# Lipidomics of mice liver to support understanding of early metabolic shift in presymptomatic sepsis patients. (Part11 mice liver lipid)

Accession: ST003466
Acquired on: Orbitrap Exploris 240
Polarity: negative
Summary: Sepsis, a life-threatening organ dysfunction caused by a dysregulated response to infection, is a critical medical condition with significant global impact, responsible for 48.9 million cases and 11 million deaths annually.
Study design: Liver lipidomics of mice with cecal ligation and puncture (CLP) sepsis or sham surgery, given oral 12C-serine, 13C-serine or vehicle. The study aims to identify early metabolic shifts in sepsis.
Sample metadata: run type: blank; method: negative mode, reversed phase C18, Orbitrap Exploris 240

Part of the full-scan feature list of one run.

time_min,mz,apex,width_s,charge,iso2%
6.13,361.889,9.7e4,5,-,-
6.13,221.889,8.7e4,10,-,-
6.13,225.798,8.4e4,6,-,-
6.13,201.802,7.8e4,3,-,-
6.13,958.073,7.7e4,5,1,62
6.13,339.916,7.4e4,4,-,-
6.13,239.903,7.3e4,3,-,-
6.13,618.785,7.3e4,2,1,-
6.13,429.876,7.0e4,7,-,-
6.13,341.912,6.8e4,4,-,-
6.13,957.075,6.2e4,5,-,-
6.14,947.178,1.3e5,6,1,66
6.18,223.839,6.4e4,14,-,-
6.19,215.868,3.2e5,3,-,-
6.19,235.926,2.7e5,3,-,-
6.19,225.897,2.2e5,3,-,-
6.19,239.949,1.7e5,3,-,-
6.25,249.978,2.1e5,3,-,-
6.25,231.931,2.0e5,3,-,-
6.25,212.911,1.3e5,3,-,-
6.25,225.798,9.8e4,5,-,-
6.25,227.796,7.0e4,4,-,-
6.25,753.541,6.5e4,6,-,-
6.40,249.978,2.7e5,3,-,-
6.40,225.897,1.4e5,3,-,-
6.40,239.949,1.3e5,3,-,-
6.52,808.533,6.3e4,7,-,-
6.54,205.840,6.7e5,5,-,-
6.54,207.837,6.6e5,5,-,-
6.54,249.978,6.3e5,4,1,-
6.54,215.868,6.2e5,4,-,-
6.54,239.949,5.6e5,3,-,-
6.54,225.897,5.6e5,4,-,-
6.54,235.926,5.4e5,4,-,-
6.54,219.845,5.4e5,476,-,-
6.54,217.865,4.7e5,3,-,-
6.54,229.920,3.8e5,3,-,-
6.54,221.842,3.7e5,400,-,-
6.54,553.233,3.6e5,3,1,96
6.54,231.917,2.4e5,3,-,-
6.54,231.932,2.2e5,3,-,-
6.54,252.927,2.0e5,3,-,-
6.54,209.834,1.9e5,5,-,-
6.54,563.262,1.9e5,3,-,-
6.54,241.946,1.9e5,4,-,-
6.54,261.892,1.9e5,6,-,-
6.54,303.939,1.8e5,3,-,-
6.54,242.898,1.7e5,5,-,-
6.54,228.846,1.7e5,9,-,-
6.54,229.874,1.6e5,5,-,-
6.54,502.137,1.6e5,9,1,58
6.54,205.988,1.5e5,4,-,-
6.54,313.968,1.5e5,3,-,-
6.54,227.894,1.5e5,3,-,-
6.54,230.843,1.4e5,5,-,-
6.54,420.841,1.3e5,3,-,-
6.54,365.883,1.3e5,3,-,-
6.54,244.895,1.3e5,5,-,-
6.54,225.798,1.2e5,4,-,-
6.54,219.892,1.1e5,4,-,-
6.54,263.889,1.1e5,8,-,-
6.54,239.903,1.1e5,4,-,-
6.54,361.889,1.1e5,4,-,-
6.54,305.936,1.1e5,4,-,-
6.54,429.877,1.1e5,3,-,-
6.54,367.906,1.0e5,3,-,-
6.54,221.889,1.0e5,5,-,-
6.54,557.227,9.9e4,4,-,-
6.54,512.166,9.8e4,3,-,-
6.54,576.239,9.8e4,5,1,71
6.54,254.924,8.0e4,4,-,-
6.54,271.921,7.9e4,4,-,-
6.54,231.871,7.5e4,4,-,-
6.54,212.911,6.7e4,23,-,-
6.54,349.944,6.6e4,5,-,-
6.54,274.960,6.2e4,5,-,-
6.54,299.919,6.2e4,3,-,-
6.54,739.540,6.0e4,7,-,-
6.55,740.546,5.6e5,7,1,12
6.64,249.978,3.5e5,3,-,-
6.64,217.866,2.9e5,3,-,-
6.64,235.926,2.8e5,3,-,-
6.64,229.920,2.6e5,3,-,-
6.64,239.949,2.2e5,3,-,-
6.64,225.897,2.1e5,3,-,-
6.64,220.814,1.7e5,5,-,-
6.64,231.918,1.4e5,3,-,-
6.64,352.853,1.4e5,7,-,-
6.64,489.829,8.4e4,5,-,-
6.64,222.811,6.5e4,9,-,-
6.64,273.827,6.3e4,7,-,-
6.91,249.978,1.9e5,3,-,-
6.91,239.950,9.3e4,6,-,-
6.96,782.637,4.5e5,9,1,11
6.97,850.624,7.5e4,8,-,-
7.02,712.775,6.0e4,7,-,-
7.09,384.875,6.3e4,40,-,-
7.82,225.799,6.0e4,5,-,-
7.84,239.949,1.3e5,3,-,-
7.86,316.887,8.4e4,94,-,-
7.99,219.892,6.8e4,9,-,-
8.01,1021.197,8.7e4,9,1,80
8.05,586.820,6.0e4,27,-,-
8.06,201.071,6.6e4,42,-,-
8.08,203.082,8.3e4,20,-,-
8.09,927.562,1.3e5,11,1,-
8.09,933.578,8.4e4,9,1,-
8.11,797.604,1.7e6,10,1,13
8.11,865.591,2.6e5,9,1,13
8.11,995.549,9.8e4,10,1,-
8.11,239.949,9.0e4,5,-,-
8.11,212.911,6.2e4,32,-,-
8.12,607.328,1.1e5,17,-,-
8.13,787.575,7.5e4,8,-,-
8.14,796.597,1.2e5,8,-,-
8.51,215.868,3.5e5,3,-,-
8.51,249.978,3.3e5,3,-,-
8.51,235.926,3.1e5,3,-,-
8.51,239.949,2.5e5,3,-,-
8.51,217.865,2.3e5,3,-,-
8.51,225.897,2.2e5,3,-,-
8.51,229.921,2.1e5,3,-,-
8.51,231.932,1.9e5,3,-,-
8.51,231.917,1.5e5,3,-,-
8.51,352.854,1.0e5,5,-,-
8.51,361.889,8.7e4,3,-,-
8.51,221.889,7.7e4,7,-,-
8.51,305.936,7.6e4,4,-,-
8.68,632.817,6.1e4,60,-,-
8.70,278.908,7.0e4,193,-,-
8.74,709.552,8.5e4,9,1,-
8.74,628.806,6.3e4,7,-,-
8.82,486.881,7.1e4,96,-,-
9.04,219.892,7.9e4,4,-,-
9.07,421.226,9.4e4,9,1,-
9.09,288.936,2.9e5,767,-,-
9.09,248.900,1.5e5,759,-,-
9.11,491.359,7.1e4,9,-,-
9.11,514.832,7.0e4,11,-,-
9.12,229.920,1.6e5,7,-,-
9.13,706.821,8.4e4,91,-,-
9.14,215.868,2.7e5,4,-,-
9.14,217.866,1.7e5,13,-,-
9.14,255.822,1.7e5,567,-,-
9.14,257.819,1.4e5,358,-,-
9.14,225.897,1.4e5,4,-,-
9.14,239.949,1.3e5,5,-,-
9.15,346.018,1.8e5,45,1,-
9.45,305.936,6.4e4,12,-,-
9.52,424.911,8.7e4,242,-,-
9.61,361.889,6.1e4,15,-,-
9.62,249.978,3.9e5,3,-,-
9.62,235.926,3.1e5,5,-,-
9.62,215.868,3.0e5,5,-,-
9.62,225.897,2.4e5,3,-,-
9.62,239.949,2.4e5,3,-,-
9.62,217.866,2.2e5,3,-,-
9.62,229.921,2.1e5,3,-,-
9.62,252.927,8.5e4,5,-,-
9.62,227.894,6.7e4,7,-,-
9.71,225.799,6.2e4,4,-,-
9.75,700.804,6.3e4,126,-,-
9.78,252.927,6.3e4,6,-,-
10.00,244.895,1.0e5,6,-,-
10.00,297.869,6.6e4,40,-,-
10.35,225.799,6.5e4,4,-,-
10.45,774.808,5.9e4,92,-,-
10.87,235.926,3.7e5,3,-,-
10.87,249.978,3.6e5,3,1,-
10.87,225.897,2.1e5,3,-,-
10.87,239.949,2.0e5,3,-,-
10.87,352.853,2.0e5,5,-,-
10.87,212.911,1.1e5,4,-,-
10.87,205.988,7.2e4,5,-,-
10.87,225.798,7.2e4,7,-,-
10.92,361.889,6.5e4,4,-,-
11.02,352.854,9.5e4,3,-,-
11.31,384.875,6.0e4,25,-,-
11.58,278.828,7.2e4,29,-,-
11.66,249.978,1.4e6,3,1,-
11.66,235.926,1.1e6,3,-,-
11.66,239.949,8.1e5,3,-,-
11.66,221.025,6.4e5,5,1,-
11.66,352.853,6.3e5,5,-,-
11.66,225.897,5.6e5,3,-,-
11.66,215.868,4.9e5,3,-,-
11.66,217.865,3.2e5,3,-,-
11.66,231.932,2.7e5,3,-,-
11.66,229.920,2.7e5,3,-,-
11.66,227.894,2.1e5,6,-,-
11.66,207.976,1.8e5,5,-,-
11.66,231.918,1.8e5,3,-,-
11.66,361.889,1.8e5,3,-,-
11.66,252.927,1.7e5,3,-,-
11.66,313.968,1.5e5,5,-,-
11.66,229.874,1.3e5,3,-,-
11.66,225.799,1.2e5,3,-,-
11.66,303.939,1.1e5,15,-,-
11.66,365.884,9.5e4,3,-,-
11.66,271.921,9.4e4,3,-,-
11.66,274.960,7.6e4,3,-,-
11.66,227.796,7.4e4,4,-,-
11.66,367.906,7.2e4,3,-,-
11.66,242.852,6.8e4,24,-,-
11.69,200.859,6.6e4,7,-,-
11.95,352.854,1.4e5,2,-,-
11.95,200.859,1.4e5,5,-,-
11.95,212.911,8.4e4,7,-,-
12.19,768.791,6.4e4,20,-,-
12.24,356.923,7.9e4,163,-,-
12.32,592.837,6.0e4,89,-,-
12.63,239.949,7.1e4,4,-,-
12.75,554.869,7.0e4,208,-,-
12.78,215.868,2.0e5,27,-,-
13.10,263.889,7.7e4,22,-,-
13.13,326.188,5.9e4,20,-,-
13.15,494.106,1.1e5,19,-,-
13.15,502.137,1.1e5,28,-,-
13.16,492.109,1.1e5,20,-,-
13.16,504.135,8.3e4,20,-,-
13.17,1170.236,1.3e5,4,1,59
13.17,1169.233,1.1e5,5,-,-
13.18,430.859,9.2e4,116,-,-
13.19,494.245,1.9e5,24,-,-
13.20,498.847,9.4e4,119,-,-
13.25,576.863,1.5e5,281,-,-
13.25,565.281,1.5e5,21,1,-
13.26,493.242,6.2e5,27,-,-
13.26,566.835,8.6e4,117,-,-
13.27,299.002,3.3e5,86,-,-
13.27,535.288,6.7e4,20,-,-
13.27,543.224,6.0e4,19,-,-
13.29,327.921,7.3e4,180,-,-
13.31,252.997,1.1e5,62,-,-
13.32,607.328,2.9e5,40,-,-
13.32,300.902,1.3e5,235,-,-
13.34,609.557,1.1e5,15,1,-
13.34,492.362,7.9e4,42,-,-
13.36,212.911,9.2e4,82,-,-
13.36,626.547,6.2e4,16,-,-
13.37,608.331,1.1e5,45,-,-
13.38,368.889,1.8e5,308,-,-
13.41,203.074,6.7e4,30,-,-
13.43,259.934,1.1e5,248,-,-
13.43,203.082,7.5e4,31,-,-
13.43,201.071,7.3e4,17,-,-
13.46,378.918,4.1e5,312,-,-
13.46,692.339,7.5e4,3,-,-
13.47,358.860,6.1e4,62,-,-
13.48,491.359,2.1e5,49,-,-
13.49,702.809,6.0e4,56,-,-
13.52,780.825,6.3e4,151,-,-
13.58,634.822,7.2e4,70,-,-
13.59,310.931,4.2e5,286,-,-
13.60,1243.255,1.1e5,3,1,87
13.60,239.060,9.8e4,70,-,-
13.60,1175.288,6.5e4,3,1,-
13.61,370.886,7.4e4,121,-,-
13.62,313.078,7.1e4,32,-,-
13.63,712.838,8.2e4,103,-,-
13.64,232.915,1.5e5,211,-,-
13.71,644.851,1.2e5,119,1,-
13.93,1317.276,7.0e4,3,1,88
14.04,637.589,6.4e4,7,1,-
14.42,492.898,6.6e4,175,-,-
14.70,254.917,8.1e4,178,-,-
14.73,560.886,6.0e4,108,-,-
14.83,609.594,7.3e4,4,-,-
14.89,530.867,7.1e4,29,-,-
15.48,395.908,9.0e4,279,-,-
15.51,768.710,5.9e4,8,-,-
15.69,446.906,2.4e5,305,-,-
15.86,226.966,2.0e5,280,-,-
15.86,504.864,1.3e5,291,-,-
15.92,598.854,7.0e4,58,-,-
15.93,805.623,7.2e4,37,-,-
15.94,572.852,1.2e5,291,-,-
16.33,599.870,6.1e4,145,-,-
16.75,640.839,1.1e5,248,-,-
16.82,877.663,9.7e4,6,1,31
16.82,352.912,9.2e4,194,-,-
16.84,582.880,2.0e5,310,-,-
16.84,491.359,1.9e5,9,1,-
16.84,498.915,7.4e4,59,-,-
16.84,284.925,6.0e4,133,-,-
16.85,514.893,2.3e5,304,1,-
16.85,718.854,1.0e5,172,-,-
16.85,776.814,8.1e4,16,-,-
16.85,667.857,6.6e4,9,-,-
16.86,377.273,2.1e5,301,-,-
16.86,919.708,1.2e5,7,1,32
16.87,708.826,9.6e4,198,-,-
16.88,786.842,8.1e4,66,-,-
16.95,436.877,1.2e5,295,-,-
17.34,531.883,6.4e4,134,-,-
17.61,313.880,7.1e4,30,-,-
18.68,312.172,6.1e4,93,-,-
18.80,286.861,6.1e4,103,-,-
18.91,315.041,6.0e4,33,-,-
18.96,291.200,6.3e4,200,-,-
19.01,297.153,1.4e5,282,-,-
19.03,339.200,1.7e5,253,-,-
19.03,230.900,7.8e4,161,-,-
19.04,379.156,9.9e4,178,-,-
19.05,325.184,2.9e5,341,-,-
19.07,329.085,7.6e4,147,-,-
19.23,694.786,6.0e4,35,-,-
19.26,421.226,1.2e5,255,-,-
19.27,394.891,1.4e5,3,-,-
19.27,462.879,6.1e4,6,-,-
19.28,325.906,8.2e4,41,-,-
19.29,296.890,1.9e5,261,-,-
19.34,311.169,2.8e5,384,-,-
19.39,231.932,2.5e5,251,-,-
19.50,558.811,6.1e4,14,-,-
19.52,517.842,7.7e4,115,-,-
19.54,298.887,1.4e5,172,-,-
19.56,393.172,1.0e5,203,-,-
19.60,394.891,2.5e5,3,-,-
19.60,326.903,1.2e5,3,-,-
19.60,384.862,9.7e4,3,-,-
19.60,316.874,7.0e4,5,-,-
19.61,257.919,6.3e4,33,-,-
19.65,277.184,8.8e4,39,-,-
19.66,202.940,6.3e4,18,-,-
19.67,587.826,6.5e4,30,-,-
19.71,243.953,8.3e4,46,-,-
19.76,326.903,1.2e5,3,-,-
19.77,653.817,9.6e4,9,-,-
19.78,432.865,1.2e5,179,-,-
19.79,265.148,6.6e4,136,-,-
19.82,206.994,7.5e4,36,-,-
19.84,240.929,1.9e5,207,-,-
19.93,394.890,2.1e5,3,-,-
19.93,326.903,1.1e5,4,-,-
19.93,316.875,7.6e4,4,-,-
19.93,258.916,6.8e4,3,-,-
19.97,626.798,6.1e4,51,-,-
19.99,228.903,1.1e5,254,-,-
20.00,223.985,6.9e4,22,-,-
20.00,825.825,6.8e4,7,-,-
20.03,490.824,6.1e4,31,-,-
20.07,944.809,6.8e4,30,-,-
20.09,458.867,8.8e4,107,-,-
20.10,394.890,2.4e5,3,-,-
20.10,326.903,1.5e5,3,-,-
20.10,384.861,9.0e4,3,-,-
20.12,560.808,6.2e4,22,-,-
20.14,305.216,6.0e4,3,-,-
20.15,364.877,1.2e5,234,-,-
20.18,679.819,6.4e4,24,-,-
20.19,585.830,7.3e4,38,-,-
20.27,394.890,2.5e5,3,-,-
20.27,326.903,1.5e5,3,-,-
20.27,462.878,1.4e5,3,-,-
20.27,384.862,1.1e5,3,-,-
20.27,434.862,8.3e4,128,-,-
20.28,663.846,1.5e5,107,-,-
20.28,502.850,1.2e5,95,-,-
20.28,720.789,8.0e4,56,-,-
20.28,529.869,7.0e4,23,-,-
20.31,697.815,7.0e4,51,-,-
20.31,852.816,6.2e4,56,-,-
20.34,788.777,7.4e4,22,-,-
20.36,723.803,6.8e4,4,-,-
20.41,469.913,2.6e5,140,-,-
20.43,394.890,3.0e5,3,-,-
20.43,326.903,1.5e5,3,-,-
20.43,530.866,1.0e5,3,-,-
20.43,258.916,1.0e5,5,-,-
20.44,721.803,8.3e4,38,-,-
20.47,628.795,6.5e4,81,-,-
20.48,543.873,6.0e4,50,-,-
20.49,815.791,6.4e4,9,-,-
20.50,570.837,1.1e5,104,-,-
20.50,449.855,6.9e4,7,-,-
20.52,265.951,3.0e5,184,-,-
20.55,401.925,2.4e5,126,-,-
20.56,772.801,1.4e5,68,-,-
20.60,394.890,3.3e5,3,-,-
20.60,326.903,1.8e5,3,-,-
20.60,258.916,1.3e5,5,-,-
20.63,326.188,7.0e4,24,-,-
20.63,945.825,6.0e4,12,-,-
20.64,391.897,1.3e5,207,-,-
20.66,527.872,1.5e5,182,-,-
20.73,333.938,3.4e5,178,-,-
20.76,384.862,1.2e5,3,-,-
20.76,258.916,9.0e4,3,-,-
20.76,316.874,7.8e4,8,-,-
20.77,1002.769,6.1e4,17,-,-
20.78,621.861,8.9e4,24,-,-
20.79,597.856,8.0e4,80,-,-
20.79,376.952,7.5e4,32,-,-
20.80,255.922,1.1e5,76,-,-
20.80,493.852,8.9e4,61,-,-
20.80,722.785,6.7e4,14,-,-
20.82,323.909,1.7e5,226,-,-
20.82,459.884,1.4e5,59,-,-
20.82,366.874,8.7e4,14,-,-
